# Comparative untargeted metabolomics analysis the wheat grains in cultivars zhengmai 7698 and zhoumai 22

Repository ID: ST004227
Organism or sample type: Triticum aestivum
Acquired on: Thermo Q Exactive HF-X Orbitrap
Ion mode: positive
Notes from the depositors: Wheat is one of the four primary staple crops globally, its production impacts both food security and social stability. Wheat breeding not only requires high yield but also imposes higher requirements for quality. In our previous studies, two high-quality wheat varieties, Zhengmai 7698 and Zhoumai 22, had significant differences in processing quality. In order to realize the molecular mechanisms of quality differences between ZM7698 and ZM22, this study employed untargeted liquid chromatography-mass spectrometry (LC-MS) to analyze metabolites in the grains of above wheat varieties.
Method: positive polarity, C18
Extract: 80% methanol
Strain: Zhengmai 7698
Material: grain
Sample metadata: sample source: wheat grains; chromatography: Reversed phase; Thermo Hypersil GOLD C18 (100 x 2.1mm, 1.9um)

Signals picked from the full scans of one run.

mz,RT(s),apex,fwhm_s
702.863,614,5.2e6,14
696.389,614,4.7e6,5
327.289,614,4.6e6,4
133.035,615,1.4e7,38
421.328,615,5.6e6,6
525.372,615,3.8e6,11
495.365,616,1.3e7,6
297.298,616,1.2e7,6
615.402,616,4.8e6,11
467.313,616,2.6e7,6
408.308,616,4.4e6,5
539.349,616,4.1e6,5
430.914,617,1.8e7,15
546.352,617,9.4e6,6
250.178,617,6.0e6,5
405.298,617,5.4e6,6
460.451,617,4.3e6,9
431.313,617,4.3e6,4
409.292,617,4.1e6,5
555.267,617,8.3e6,6
533.285,617,7.8e6,6
561.375,617,6.7e6,8
133.002,617,5.3e6,38
270.279,618,1.3e7,5
292.261,618,1.3e7,5
315.229,618,4.2e6,5
483.368,619,4.9e6,5
631.469,619,1.6e7,10
425.341,619,1.3e7,9
545.342,619,9.0e6,7
379.318,620,4.7e6,5
647.486,620,1.1e7,10
503.444,620,1.0e7,24
645.470,620,3.7e6,10
559.290,620,3.4e6,7
685.465,621,1.7e7,6
431.169,621,9.1e6,8
503.371,621,8.3e6,6
669.470,621,5.2e6,18
535.360,621,4.9e6,5
683.483,622,2.0e7,8
345.231,622,1.4e7,6
259.245,622,1.2e7,42
375.219,622,9.8e6,6
395.208,622,8.3e6,7
677.460,622,8.1e6,18
583.460,622,7.1e6,5
603.534,622,6.2e6,21
343.269,622,5.1e6,7
749.507,622,4.5e6,7
343.193,622,4.1e6,6
778.533,622,4.1e6,5
373.225,622,3.9e6,6
619.507,622,3.8e6,8
745.479,622,3.7e6,5
709.391,622,3.6e6,6
647.421,622,2.3e7,5
661.464,622,2.1e7,7
551.434,622,1.4e7,5
927.724,622,7.6e6,9
857.655,622,6.8e6,4
573.417,622,6.7e6,5
789.513,622,6.6e6,9
641.403,622,5.8e6,6
762.590,622,5.8e6,8
593.515,622,5.1e6,7
717.527,622,4.9e6,7
421.367,622,3.8e6,5
1082.774,622,3.7e6,5
925.643,622,3.4e6,3
375.296,623,1.6e7,6
610.540,623,1.4e7,13
744.550,623,1.4e7,22
893.718,623,1.3e7,5
1208.002,623,1.1e7,8
876.570,623,1.0e7,25
295.195,623,7.5e6,6
715.407,623,6.9e6,5
756.554,623,6.8e6,8
1086.804,623,6.3e6,5
363.182,623,6.2e6,7
949.709,623,6.0e6,11
951.602,623,5.4e6,8
361.280,623,4.5e6,5
403.318,623,4.4e6,5
993.628,623,3.8e6,4
618.505,623,2.3e7,10
951.725,623,1.4e7,7
659.449,623,9.7e6,8
780.595,623,5.9e6,10
933.715,623,5.8e6,30
783.396,623,4.4e6,7
441.298,623,3.5e6,40
539.392,624,2.0e7,5
449.303,624,1.7e7,3
389.339,624,8.1e6,7
505.174,624,6.9e6,8
349.271,624,6.8e6,6
365.303,624,4.2e6,6
667.527,624,3.9e6,10
655.483,624,3.8e6,9
338.277,624,3.7e6,18
433.404,624,2.4e7,9
425.377,624,1.2e7,5
562.164,624,1.1e7,4
347.294,624,7.2e6,5
409.346,624,6.8e6,11
407.367,624,5.4e6,5
433.307,624,4.9e6,6
495.308,624,4.1e6,5
851.382,624,3.4e6,7
507.365,625,1.2e7,6
499.156,625,6.9e6,9
463.318,625,6.3e6,6
377.303,625,4.2e6,6
334.311,625,3.7e6,8
641.149,626,8.2e6,10
481.330,626,7.1e6,6
721.356,626,5.9e6,6
573.163,626,5.8e6,9
335.292,626,5.5e6,4
950.714,626,3.5e6,11
709.135,626,3.4e6,5
421.308,626,3.3e6,9
1039.793,626,2.1e7,4
356.292,626,1.2e7,8
467.350,626,1.1e7,5
481.365,626,1.1e7,5
517.328,626,4.6e6,8
463.260,627,1.5e7,4
207.102,627,1.1e7,4
343.227,627,7.0e6,5
289.180,627,3.7e6,6
765.523,627,2.4e7,17
429.297,627,1.1e7,5
233.117,627,9.6e6,5
379.318,628,2.2e7,5
401.300,628,5.7e6,4
995.591,628,4.9e6,9
585.449,628,4.5e6,15
221.117,628,4.2e6,6
549.377,628,3.8e6,14
456.337,628,3.7e6,6
130.159,628,3.5e6,81
483.345,628,3.4e6,17
732.626,628,1.4e7,5
424.897,628,5.2e6,8
413.303,628,4.0e6,4
786.505,629,1.1e7,15
876.801,629,3.6e6,4
479.313,630,2.5e7,13
445.271,630,2.5e7,8
455.334,630,1.4e7,6
599.464,630,1.0e7,6
566.888,630,7.0e6,6
436.235,630,6.7e6,5
221.591,630,5.9e6,3
565.566,630,5.1e6,9
443.352,630,2.4e7,6
374.264,630,2.3e7,5
400.274,630,1.4e7,6
342.309,630,1.3e7,5
443.269,630,1.1e7,5
748.621,630,7.3e6,5
285.283,630,5.7e6,5
651.534,630,5.1e6,4
664.584,631,1.5e7,6
405.276,631,6.1e6,6
702.864,631,5.5e6,6
416.321,631,4.7e6,5
316.321,631,4.0e6,5
770.851,631,3.6e6,6
708.169,631,2.2e7,5
322.251,631,7.1e6,6
283.022,631,4.1e6,3
307.709,631,3.5e6,3
540.535,632,1.5e7,5
415.222,632,9.8e6,6
185.115,632,5.9e6,99
702.213,632,5.5e6,5
437.205,633,1.2e7,7
466.534,633,5.9e6,5
504.446,633,3.5e6,21
217.047,633,3.4e6,8
166.985,633,3.4e6,38
301.141,633,2.0e7,83
467.244,633,1.3e7,5
776.566,633,5.7e6,7
767.538,633,4.9e6,9
930.226,633,4.5e6,7
487.279,633,4.5e6,6
929.225,633,4.4e6,10
614.341,633,3.3e6,8
451.318,634,9.2e6,5
599.177,634,7.3e6,6
696.553,634,5.3e6,4
604.497,634,3.9e6,4
667.455,634,3.9e6,8
391.284,634,1.3e7,5
163.039,634,1.2e7,7
718.647,634,1.1e7,6
463.281,634,8.0e6,13
183.063,634,7.4e6,41
389.198,634,7.2e6,5
425.323,634,6.7e6,5
181.050,634,6.4e6,6
369.285,634,6.2e6,5
457.184,634,6.1e6,5
449.303,634,5.3e6,8
157.084,634,4.4e6,38
185.042,634,4.0e6,41
495.308,634,3.6e6,6
631.465,635,1.9e7,3
321.210,635,1.2e7,4
149.023,635,1.1e7,6
699.452,635,9.8e6,4
766.532,635,9.8e6,20
573.488,635,9.4e6,23
531.189,635,7.0e6,6
525.173,635,5.8e6,6
792.550,635,5.4e6,8
603.466,635,4.9e6,3
820.546,635,4.9e6,20
385.262,635,4.3e6,4
775.532,635,3.9e6,9
835.427,635,3.8e6,3
453.371,635,3.6e6,6
469.366,635,3.3e6,5
519.261,635,1.5e7,7
764.564,635,1.5e7,8
663.481,635,1.0e7,10
667.164,635,8.2e6,6
419.349,635,5.8e6,5
369.209,635,5.5e6,4
227.125,635,5.4e6,44
743.462,635,5.3e6,6
855.205,635,5.0e6,7
1106.774,635,4.4e6,4
199.058,635,3.9e6,38
371.293,635,3.9e6,5
772.546,635,3.8e6,8
736.488,636,9.5e6,9
467.387,636,6.8e6,5
409.754,636,4.3e6,8
797.585,636,3.6e6,8
497.279,637,1.2e7,6
481.386,637,5.0e6,5
597.433,637,3.6e6,4
755.538,637,3.5e6,5
256.264,637,1.9e7,5
679.518,637,5.7e6,4
870.523,638,1.6e7,19
685.536,638,1.1e7,4
793.668,638,8.1e6,5
629.511,638,6.7e6,11
593.502,638,6.3e6,15
520.264,638,5.4e6,6
771.573,638,8.5e6,8
671.485,638,6.3e6,10
511.255,638,6.2e6,5
376.341,639,1.8e7,5
714.506,639,1.5e7,8
184.074,639,1.2e7,5
403.278,639,1.1e7,8
750.564,639,7.6e6,8
593.597,639,7.0e6,7
588.908,639,3.3e6,3
267.268,639,2.7e7,6
378.290,639,2.0e7,5
629.475,639,2.0e7,13
665.496,639,1.7e7,9
299.294,639,1.7e7,5
397.272,639,1.6e7,6
371.317,639,1.2e7,11
557.443,639,1.1e7,3
733.557,639,9.7e6,8
427.290,639,9.6e6,6
798.563,639,9.0e6,20
465.249,639,8.9e6,8
801.578,639,7.1e6,4
249.258,639,7.0e6,5
372.319,639,5.4e6,5
439.318,639,5.3e6,8
644.458,639,4.6e6,3
356.909,639,4.5e6,35
947.693,639,4.0e6,11
589.482,639,3.7e6,12
751.605,639,3.4e6,4
716.522,640,1.1e7,17
770.569,640,1.1e7,12
517.273,640,9.5e6,8
355.251,640,7.2e6,6
668.619,640,5.1e6,3
571.219,640,4.4e6,5
669.623,640,3.8e6,2
221.592,641,1.2e7,4
532.941,641,1.0e7,4
533.237,641,6.3e6,8
459.239,641,4.1e6,6
521.381,641,4.0e6,4
149.133,641,9.5e6,5
163.148,641,8.5e6,6
381.153,641,7.9e6,7
533.381,641,7.5e6,6
177.164,641,6.8e6,8
205.195,641,6.3e6,6
556.530,641,6.3e6,8
300.963,641,5.0e6,4
331.915,641,3.6e6,7
198.185,642,2.4e7,6
221.597,642,1.2e7,8
142.123,642,1.0e7,5
128.107,642,1.0e7,6
722.681,642,9.5e6,6
685.464,642,7.7e6,10
744.663,642,7.5e6,9
114.092,642,7.2e6,7
268.300,642,6.7e6,8
292.300,642,6.6e6,7
413.341,642,5.8e6,12
237.221,642,5.7e6,5
718.582,642,5.4e6,5
251.237,642,4.6e6,5
139.112,642,4.4e6,5
181.159,642,4.3e6,5
167.143,642,4.1e6,7
125.096,642,3.9e6,5
381.334,642,2.5e7,8
170.154,642,1.7e7,6
135.117,642,1.2e7,7
348.265,642,1.2e7,12
156.138,642,1.1e7,7
121.101,642,8.0e6,6
415.384,642,7.4e6,11
409.161,642,6.9e6,7
191.180,642,6.4e6,7
381.392,642,6.1e6,3
109.101,642,5.9e6,5
752.570,642,5.9e6,6
195.174,642,5.3e6,6
233.226,642,4.8e6,5
184.170,642,1.9e7,6
381.236,642,1.5e7,4
702.601,642,7.9e6,9
508.438,642,7.0e6,4
717.525,642,6.3e6,16
219.211,642,5.7e6,7
223.206,642,4.9e6,6
209.190,642,4.8e6,7
153.127,642,4.8e6,5
123.117,642,4.6e6,10
591.581,642,4.5e6,11
111.081,642,4.2e6,7
703.567,642,3.8e6,4
649.479,642,3.7e6,3
737.611,643,7.7e6,14
410.236,643,5.0e6,7
745.666,643,4.4e6,10
686.468,643,3.7e6,5
332.247,644,1.6e7,4
333.277,644,1.3e7,8
353.787,644,9.1e6,8
310.205,644,8.8e6,5
177.055,644,3.5e6,19
550.387,644,1.8e7,8
347.291,644,1.8e7,5
310.350,644,1.0e7,9
572.369,644,9.6e6,7
674.289,644,7.2e6,16
535.396,644,7.1e6,8
329.285,644,4.4e6,6
740.564,645,2.6e7,10
410.310,645,4.1e6,6
736.608,646,1.4e7,12
468.267,646,5.4e6,7
462.251,646,4.3e6,8
481.387,647,8.2e6,6
409.755,647,4.0e6,8
659.449,647,1.3e7,14
902.816,647,5.5e6,9
332.311,648,2.3e7,4
761.490,648,1.0e7,14
332.241,648,7.4e6,3
835.554,648,3.9e6,6
815.527,648,1.6e7,8
905.511,648,3.9e6,14
956.666,649,3.9e6,6
728.632,649,3.4e6,5
397.347,649,2.4e7,7
342.116,649,9.3e6,60
625.382,649,8.8e6,7
449.302,649,8.4e6,8
883.530,649,5.6e6,15
473.317,649,5.1e6,5
315.227,649,5.1e6,5
828.473,649,4.5e6,17
486.363,649,4.2e6,12
764.563,649,3.5e6,12
661.464,650,2.6e7,9
760.486,650,2.3e7,15
